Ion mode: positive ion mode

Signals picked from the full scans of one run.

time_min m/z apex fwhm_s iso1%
17.97 145.930 3.4e1 4 -
17.97 494.805 2.6e1 2 -
17.97 271.905 2.3e1 3 -
17.97 230.888 1.9e1 5 -
17.98 127.457 1.2e1 7 -
17.99 115.969 4.1e1 5 -
17.99 451.793 1.7e1 5 -
17.99 365.811 1.3e1 8 -
17.99 103.959 1.0e1 5 -
18.00 410.790 1.6e1 7 -
18.00 334.801 1.6e1 5 -
18.00 257.885 1.4e1 6 -
18.00 130.011 1.3e1 5 -
18.00 471.776 1.1e1 4 -
18.01 261.877 1.6e1 7 -
18.01 102.093 1.4e1 10 -
18.01 404.805 1.2e1 6 -
18.03 318.796 2.8e1 8 -
18.03 597.653 2.0e1 7 -
18.03 117.959 1.3e1 4 -
18.03 291.867 1.2e1 3 -
18.04 453.784 5.1e1 3 -
18.04 480.727 3.5e1 8 -
18.04 318.800 3.3e1 5 -
18.04 597.640 1.8e1 6 -
18.04 481.720 1.5e1 5 -
18.04 297.880 1.1e1 4 -
18.05 136.467 1.9e1 7 -
18.05 153.011 1.4e1 5 -
18.05 435.734 1.1e1 6 -
18.05 414.776 1.1e1 5 -
18.06 145.934 3.5e1 6 -
18.06 285.894 1.5e1 4 -
18.07 303.890 4.9e1 4 -
18.07 410.776 1.1e1 4 -
18.08 112.017 2.3e1 8 -
18.08 409.790 1.9e1 4 -
18.09 361.802 1.7e1 7 -
18.09 148.469 9.1e0 4 -
18.10 126.971 1.6e1 2 -
18.10 160.973 1.0e1 5 -
18.10 201.015 4.1e1 5 -
18.10 115.969 4.0e1 8 -
18.11 305.900 2.2e1 8 -
18.11 108.966 1.1e1 3 -
18.11 412.775 1.1e1 4 -
18.12 304.897 2.8e1 10 -
18.13 259.894 4.2e1 5 -
18.13 244.877 2.6e1 3 -
18.13 364.793 1.7e1 8 -
18.13 262.872 1.6e1 4 -
18.13 141.001 1.4e1 8 -
18.13 102.088 1.2e1 2 -
18.15 110.521 1.2e1 5 -
18.16 276.900 3.7e1 7 -
18.16 169.984 1.3e1 7 -
18.16 241.888 2.6e1 4 -
18.16 217.864 1.4e1 14 -
18.16 218.871 1.4e1 5 -
18.17 509.716 1.9e1 4 -
18.17 126.976 1.5e1 5 -
18.17 598.653 1.1e1 3 -
18.18 100.510 2.0e1 7 -
18.19 247.867 2.6e1 8 -
18.19 256.892 2.1e1 6 -
18.20 142.962 5.9e1 5 -
18.20 143.964 5.3e1 19 -
18.20 263.877 3.3e1 4 -
18.20 318.801 3.2e1 7 -
18.20 185.985 2.5e1 4 -
18.20 108.962 1.4e1 5 -
18.21 131.973 1.7e1 5 -
18.21 230.887 1.4e1 3 -
18.22 114.970 4.4e1 11 -
18.22 102.096 1.0e1 4 -
18.23 145.933 2.7e1 8 -
18.23 303.890 2.5e1 7 -
18.23 149.960 1.5e1 4 -
18.23 137.972 1.2e1 6 -
18.24 276.898 2.4e1 6 -
18.24 112.965 2.2e1 5 -
18.25 112.019 1.2e1 3 -
18.25 160.982 1.1e1 3 -
18.26 117.938 2.2e1 9 -
18.26 318.797 1.7e1 7 -
18.26 262.872 1.6e1 3 -
18.26 126.969 1.6e1 7 -
18.26 409.791 1.1e1 4 -
18.26 512.829 1.0e1 3 -
18.27 183.990 1.4e1 5 -
18.29 156.012 1.3e1 6 -
18.29 125.967 9.5e0 5 -
18.30 193.932 1.3e1 7 -
18.31 182.983 5.3e1 11 -
18.31 118.943 1.8e1 3 -
18.31 453.782 1.6e1 12 -
18.32 139.965 5.1e1 4 -
18.32 275.892 1.6e1 10 -
18.33 126.971 1.2e1 4 -
18.34 143.962 4.1e1 7 -
18.35 201.008 1.6e1 5 -
18.35 145.965 1.6e1 4 -
18.37 135.944 1.6e1 5 -
18.38 115.971 2.0e1 7 -
18.38 303.896 1.5e1 8 -
18.38 291.875 1.0e1 4 -
18.39 155.000 3.9e1 4 -
18.40 287.896 2.2e1 4 -
18.40 158.006 1.1e1 5 -
18.40 156.976 1.1e1 7 -
18.41 185.991 1.9e1 4 -
18.42 112.960 1.3e1 4 -
18.43 118.948 2.7e1 10 -
18.43 186.959 3.0e1 7 -
18.43 363.792 2.0e1 4 -
18.44 408.780 2.0e1 4 -
18.46 111.024 1.0e1 5 -
18.47 111.972 1.9e1 8 -
18.48 143.965 3.8e1 5 -
18.48 117.940 2.4e1 7 -
18.49 115.967 1.5e1 5 -
18.52 102.092 1.4e1 6 -
18.54 130.972 4.4e1 8 -
18.54 117.937 2.7e1 5 -
18.54 114.972 2.2e1 11 -
18.54 156.971 1.1e1 4 -
18.54 130.970 4.5e1 22 -
18.54 201.014 1.7e1 4 -
18.55 305.912 1.1e1 5 -
18.57 143.961 4.5e1 7 -
18.58 201.011 1.1e1 3 -
18.61 263.873 2.1e1 8 -
18.62 258.894 3.2e1 4 -
18.63 145.930 2.4e1 3 -
18.64 258.890 3.1e1 4 -
18.65 100.937 2.0e1 7 -
18.65 107.957 1.0e1 7 -
18.70 246.869 2.5e1 4 -
18.71 186.964 2.9e1 6 -
18.71 107.952 1.0e1 9 -
18.75 100.934 1.7e1 10 -
18.76 139.966 2.4e1 7 -
18.76 143.967 3.3e1 3 -
18.77 241.889 1.0e1 7 -
18.79 114.975 1.3e1 3 -
18.79 453.784 1.0e1 3 -
18.82 139.969 3.4e1 14 -
18.82 135.945 2.2e1 5 -
18.82 145.966 1.1e1 4 -
18.83 107.949 1.2e1 3 -
18.86 102.093 1.2e1 4 -
18.87 117.938 3.8e1 20 -
18.87 155.009 2.2e1 5 -
18.87 263.873 1.6e1 7 -
18.87 114.955 9.3e0 7 -
18.87 159.972 2.4e1 10 -
18.88 142.966 3.2e1 5 -
18.95 128.955 2.5e1 12 -
18.95 100.936 1.5e1 4 -
18.96 142.963 3.6e1 11 -
18.97 241.892 9.1e0 4 -
18.98 144.959 1.0e1 6 -
18.98 263.872 1.3e1 4 -
18.98 182.974 1.3e1 7 -
18.99 155.004 2.6e1 6 -
19.00 408.800 1.6e1 6 -
19.00 163.942 1.5e1 6 -
19.01 139.963 2.3e1 8 -
19.01 246.870 1.3e1 5 -
19.01 100.933 1.3e1 15 -
19.04 135.948 2.8e1 9 -
19.04 159.971 1.6e1 5 -
19.06 143.963 3.7e1 14 -
19.06 102.089 1.2e1 11 -
19.10 107.953 1.2e1 17 -
19.12 118.945 4.9e1 50 -
19.12 145.931 2.7e1 4 -
19.13 143.959 3.6e1 9 -
19.14 159.968 1.7e1 4 -
19.15 185.985 1.1e1 7 -
19.18 155.006 2.3e1 11 -
19.21 130.973 2.4e1 10 -
19.23 139.963 1.9e1 8 -
19.25 128.957 2.7e1 17 -
19.25 107.950 1.2e1 13 -
19.25 143.964 2.1e1 3 -
19.26 145.934 3.3e1 5 -
19.27 135.949 2.9e1 15 -
19.28 142.967 2.1e1 10 -
19.29 258.883 1.2e1 4 -
19.31 135.945 2.9e1 7 -
19.35 143.959 2.2e1 5 -
19.35 241.890 1.0e1 5 -
19.36 146.940 1.6e1 7 -
19.36 185.989 1.0e1 3 -
19.37 201.005 1.1e1 3 -
19.40 118.944 3.4e1 6 -
19.40 102.093 1.1e1 5 -
19.42 107.957 1.1e1 2 -
19.44 258.891 1.3e1 5 -
